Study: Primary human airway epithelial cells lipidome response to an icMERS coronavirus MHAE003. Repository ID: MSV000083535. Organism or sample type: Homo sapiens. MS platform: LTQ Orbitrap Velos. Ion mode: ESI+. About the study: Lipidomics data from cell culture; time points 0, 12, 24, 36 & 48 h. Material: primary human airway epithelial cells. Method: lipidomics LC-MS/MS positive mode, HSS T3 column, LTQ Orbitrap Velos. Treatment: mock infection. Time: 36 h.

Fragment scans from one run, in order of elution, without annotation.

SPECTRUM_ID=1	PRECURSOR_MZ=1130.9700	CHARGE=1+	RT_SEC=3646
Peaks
155.1290,280
264.2665,428
278.2838,999
292.2995,631
304.6702,244
325.8308,284
351.7642,313
384.3105,291
403.4014,292
565.1030,265
577.2099,381
699.4985,333
722.2626,264
874.0244,305
893.0390,281
968.7033,810
1095.5756,273

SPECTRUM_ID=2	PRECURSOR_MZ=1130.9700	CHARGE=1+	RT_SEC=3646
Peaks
278.3029,125
292.3372,64
499.5165,79
520.2678,38
522.4647,88
528.4344,48
555.5809,42
614.6893,42
626.7732,619
628.7656,105
644.8701,701
646.9173,51
740.8662,65
760.8624,42
761.8374,83
806.9916,117
865.1376,39
889.7632,62
906.8894,44
911.0446,59
930.9443,46
968.9125,999
969.9563,356
970.6350,38
1019.1918,303
1053.3495,42
1099.3594,48
1113.0160,244

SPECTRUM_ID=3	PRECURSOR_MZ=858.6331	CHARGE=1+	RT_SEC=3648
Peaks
184.0787,250
185.0608,31
196.1874,118
246.1090,128
603.7661,50
673.7781,999
674.8296,25
717.7397,241
745.8885,29
746.8164,26
771.7794,31
798.8547,50
799.8145,43
800.8242,45
823.0184,25
839.9353,54
840.9392,173
841.9794,24

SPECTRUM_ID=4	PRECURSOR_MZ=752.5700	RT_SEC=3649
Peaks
250.2588,57
264.3021,428
361.3271,81
363.3564,269
364.3281,160
389.4183,76
390.3466,999
391.3510,38
392.3803,289
560.7664,54
572.0884,34
572.7158,882
574.6556,150
590.7260,214
611.6830,40
627.7618,32
628.7108,60
650.8064,40
654.7130,31
693.7554,34
695.0553,40
695.7322,176
696.6466,185
708.6937,75
709.6443,184
733.9686,102
734.7594,345
735.7987,37

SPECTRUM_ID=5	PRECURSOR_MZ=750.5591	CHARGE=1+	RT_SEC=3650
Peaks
184.1381,126
185.0882,141
351.4083,87
361.3331,140
364.4080,137
469.3956,79
479.5604,75
493.2282,82
511.8423,75
535.5699,89
536.6783,70
550.6726,130
562.1990,135
595.8685,80
604.6995,86
610.4321,97
626.8698,65
647.7114,159
649.7755,135
663.7164,999
689.8939,89
690.7853,119
693.1606,67
704.9657,110
707.5365,502
733.0082,207
733.8120,77
742.0203,262

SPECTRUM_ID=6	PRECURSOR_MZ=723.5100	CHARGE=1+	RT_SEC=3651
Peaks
184.0647,236
185.0661,80
340.1906,83
439.4760,49
452.4493,52
480.7147,59
538.5845,49
577.6566,51
579.8877,86
599.5787,278
603.7001,63
621.6404,78
622.4977,133
625.7194,141
658.8829,58
659.7682,145
663.6846,357
664.6296,999
665.6847,117
666.6132,49
667.6691,433
677.7552,245
678.6613,448
688.8256,56
695.6306,77
704.8580,295
705.7137,741
706.5858,519

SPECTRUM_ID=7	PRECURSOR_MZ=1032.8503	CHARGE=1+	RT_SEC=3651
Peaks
332.0673,166
430.3922,341
459.5170,144
498.6534,201
559.6243,236
564.8075,314
565.7601,663
589.7817,196
643.0271,175
673.7714,178
691.7242,157
694.9485,272
749.7968,170
755.5544,191
766.5718,178
774.7235,166
806.8840,271
867.7640,162
869.9075,196
893.9977,270
920.8304,248
940.4098,135
956.8723,215
975.0696,280
976.6039,642
998.0239,144
1000.2305,140
1014.9574,999

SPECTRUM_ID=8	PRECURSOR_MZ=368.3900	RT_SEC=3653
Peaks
97.1154,81
111.0860,37
123.1052,41
219.2416,59
220.1013,32
240.3027,32
256.2835,50
267.3331,65
268.2984,44
293.3234,52
294.3347,118
308.3330,183
311.3503,73
312.3172,313
322.3988,63
323.3818,49
327.2520,57
332.3954,92
340.4232,131
350.3662,999
351.4117,241
353.3892,108

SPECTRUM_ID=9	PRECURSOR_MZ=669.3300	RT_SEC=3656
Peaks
283.2773,90
311.2979,100
312.3198,24
611.5375,84
612.5577,352
613.5849,166
632.7516,72
633.7447,24
650.7697,999
651.7187,338
652.4916,33

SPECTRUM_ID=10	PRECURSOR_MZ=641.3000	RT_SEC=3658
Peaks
300.3648,24
584.5511,54
585.5711,27
604.7339,75
622.7443,999
623.7445,170

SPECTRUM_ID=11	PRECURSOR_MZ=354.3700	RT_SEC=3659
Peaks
103.0262,999
175.0832,640
282.3529,28
298.2975,99
335.6960,31
336.4091,196
337.2831,346

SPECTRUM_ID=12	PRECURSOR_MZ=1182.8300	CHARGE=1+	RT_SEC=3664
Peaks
494.4855,201
559.6576,112
580.7454,250
583.6576,102
605.3499,56
606.6476,113
609.4189,68
622.5765,120
676.8054,472
695.0117,87
695.8198,134
696.8619,168
757.8094,167
790.9835,154
815.0674,226
902.9825,137
950.9011,63
1009.1525,104
1019.1083,79
1021.0212,999
1021.9088,380
1060.1729,118
1067.1893,87
1072.6865,81
1091.3402,166
1106.9280,283
1120.4159,95
1165.0555,201
